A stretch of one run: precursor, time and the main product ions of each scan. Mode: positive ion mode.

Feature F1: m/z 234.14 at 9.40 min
- intense: 187.8832
- moderate: 62.9295 / 210.9000
- faint: 130.0503 / 169.8718

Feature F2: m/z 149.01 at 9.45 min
- intense: 125.9976
- moderate: 62.9295
- faint: 51.0193 / 59.0493 / 64.9274 / 73.0649 / 103.0188 / 105.0620 / 121.9654

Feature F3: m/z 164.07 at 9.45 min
- intense: 100.0242 / 118.0348
- moderate: 123.0405
- faint: 68.9487 / 141.0512

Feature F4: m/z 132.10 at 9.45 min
- intense: 58.0652 / 132.1026
- moderate: 59.0732 / 86.0962

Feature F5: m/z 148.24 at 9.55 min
- intense: 64.9274
- moderate: 123.9646 / 124.9686
- faint: 62.9819 / 73.0259 / 84.9216 / 137.9049

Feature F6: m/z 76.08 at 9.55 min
- intense: 58.0655 / 59.0730

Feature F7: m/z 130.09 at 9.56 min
- intense: 84.0810
- moderate: 84.0444 / 130.0868
- faint: 82.0653

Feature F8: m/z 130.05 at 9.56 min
- intense: 84.0809
- moderate: 84.0444
- faint: 82.0653

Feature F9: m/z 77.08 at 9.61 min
- intense: 59.0688 / 60.0766
- moderate: 77.0789
- faint: 58.0656

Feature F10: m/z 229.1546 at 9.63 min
- intense: 70.0651 / 229.1534
- moderate: 142.0867
- faint: 58.0653 / 60.0811 / 68.0496 / 96.0810 / 114.0553 / 114.0911 / 144.1013

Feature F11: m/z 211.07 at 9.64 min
- intense: 211.0683
- moderate: 98.9839 / 194.0420
- faint: 59.0494 / 105.0335 / 169.0832

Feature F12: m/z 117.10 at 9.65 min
- intense: 58.0655 / 59.0735 / 76.0759

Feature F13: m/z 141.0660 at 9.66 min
- intense: 81.0447 / 123.0547
- moderate: 95.0601 / 141.0652
- faint: 54.0342 / 68.0497 / 85.0762 / 99.0559 / 112.0870

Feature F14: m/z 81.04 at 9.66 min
- intense: 54.0342
- moderate: 53.9978
- faint: 60.0200

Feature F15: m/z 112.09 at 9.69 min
- intense: 95.0601
- moderate: 95.0364
- faint: 54.0342 / 67.0419 / 68.0498

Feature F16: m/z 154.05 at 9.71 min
- intense: 154.0504
- moderate: 80.0494 / 108.0444 / 109.0527 / 126.0555
- faint: 53.0389 / 81.0329 / 92.0498 / 96.0041 / 110.0597 / 136.0391

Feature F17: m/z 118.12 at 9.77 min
- intense: 58.0656 / 59.0731

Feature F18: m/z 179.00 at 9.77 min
- intense: 104.9682 / 119.9916
- moderate: 90.9160 / 96.9569 / 102.9524 / 156.0075
- faint: 58.0655 / 100.9365 / 122.9784 / 136.9939

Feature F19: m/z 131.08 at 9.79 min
- intense: 85.0836
- moderate: 84.0810
- faint: 62.9293 / 83.0685 / 107.9506

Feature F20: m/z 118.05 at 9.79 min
- intense: 58.0656 / 59.0731

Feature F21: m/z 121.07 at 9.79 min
- intense: 59.0688 / 121.0686
- moderate: 58.0652 / 104.0661
- faint: 80.0491 / 103.0585 / 104.0490

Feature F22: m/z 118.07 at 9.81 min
- intense: 58.0652 / 59.0732

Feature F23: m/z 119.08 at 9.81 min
- intense: 58.0656 / 59.0687 / 60.0767
- moderate: 59.0730

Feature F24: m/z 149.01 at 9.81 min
- intense: 125.9975
- moderate: 62.9294
- faint: 64.9274 / 65.0392 / 71.9547 / 73.0650 / 121.9655

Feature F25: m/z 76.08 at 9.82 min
- intense: 58.0655 / 59.0730

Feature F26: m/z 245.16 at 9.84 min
- intense: 70.0650 / 245.1598
- moderate: 71.0492 / 71.0606 / 72.0804 / 115.0870 / 116.0699 / 158.0813 / 175.1077
- faint: 69.0868 / 74.0233 / 114.0657 / 114.0911 / 125.1077 / 157.0982 / 162.9294 / 203.1491 / 214.1172

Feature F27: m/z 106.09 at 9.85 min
- intense: 58.0652
- moderate: 89.0836
- faint: 88.0755

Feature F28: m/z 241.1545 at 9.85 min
- intense: 241.1533
- moderate: 58.0653 / 84.0804
- faint: 70.0651 / 72.0805 / 84.0554 / 98.0961 / 116.0699 / 125.1077 / 126.0917 / 128.1071 / 136.0866 / 144.1013 / 181.1081 / 196.0968

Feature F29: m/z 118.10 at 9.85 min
- intense: 58.0655 / 59.0734

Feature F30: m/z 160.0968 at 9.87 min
- intense: 160.0969
- moderate: 83.0730 / 98.0962
- faint: 58.0652 / 70.0649 / 72.0805 / 82.0654 / 84.0805 / 86.0597 / 88.0393 / 96.0809 / 100.0755 / 114.0912 / 142.0872

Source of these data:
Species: Homo sapiens
Acquired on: Q Exactive
Method: pHILIC, Q Exactive, positive mode MS/MS
Material: urine
Clinical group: resistant hypertension patients
Extract: chloroform/methanol/water (1:3:1)
Smoking: ExSmoker
Study: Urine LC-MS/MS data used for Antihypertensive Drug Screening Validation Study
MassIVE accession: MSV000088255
